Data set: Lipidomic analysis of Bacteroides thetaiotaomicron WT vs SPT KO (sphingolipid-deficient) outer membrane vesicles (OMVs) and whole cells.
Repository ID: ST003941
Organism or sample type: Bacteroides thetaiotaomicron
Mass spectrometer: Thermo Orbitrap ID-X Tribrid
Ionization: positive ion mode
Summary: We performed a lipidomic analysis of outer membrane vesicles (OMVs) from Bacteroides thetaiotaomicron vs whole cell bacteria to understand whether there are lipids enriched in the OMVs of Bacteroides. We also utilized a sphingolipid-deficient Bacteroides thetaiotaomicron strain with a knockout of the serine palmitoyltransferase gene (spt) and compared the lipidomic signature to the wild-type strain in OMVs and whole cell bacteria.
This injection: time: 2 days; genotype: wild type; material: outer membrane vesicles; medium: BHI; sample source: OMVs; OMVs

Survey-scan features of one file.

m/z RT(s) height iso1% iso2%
299.258 293 7.6e4 - -
312.326 294 2.5e5 21 -
451.225 294 2.4e5 24 -
494.369 294 1.7e5 29 -
280.264 294 4.0e5 17 -
263.237 294 8.8e4 17 -
727.451 294 8.1e4 53 -
302.245 295 3.5e5 21 -
705.438 295 8.9e4 90 -
314.342 295 3.4e5 21 -
683.424 295 1.2e5 103 -
520.395 295 1.1e5 50 -
661.411 295 2.4e5 60 -
448.338 295 6.3e4 52 -
834.615 296 1.1e5 52 -
408.288 296 7.9e4 - -
878.641 296 7.4e4 45 -
639.398 296 2.5e5 83 -
242.211 296 9.0e4 - -
426.325 296 5.6e4 - -
617.385 297 3.0e5 80 -
790.589 297 2.0e5 41 10
1172.710 297 7.5e4 60 35
595.372 297 3.7e5 67 -
746.563 297 3.5e5 40 12
1128.683 297 1.2e5 72 35
403.306 297 8.6e4 - -
573.359 297 3.5e5 67 -
327.337 297 8.3e4 - -
336.251 297 5.5e4 - -
551.346 298 3.1e5 69 -
1084.657 298 1.6e5 64 22
369.384 298 1.0e5 30 -
384.347 298 5.1e4 - -
529.333 298 2.9e5 63 -
374.303 298 1.3e5 24 -
319.300 298 8.3e4 31 -
400.379 298 8.0e4 27 -
327.301 298 5.5e4 - -
996.605 299 2.8e5 65 22
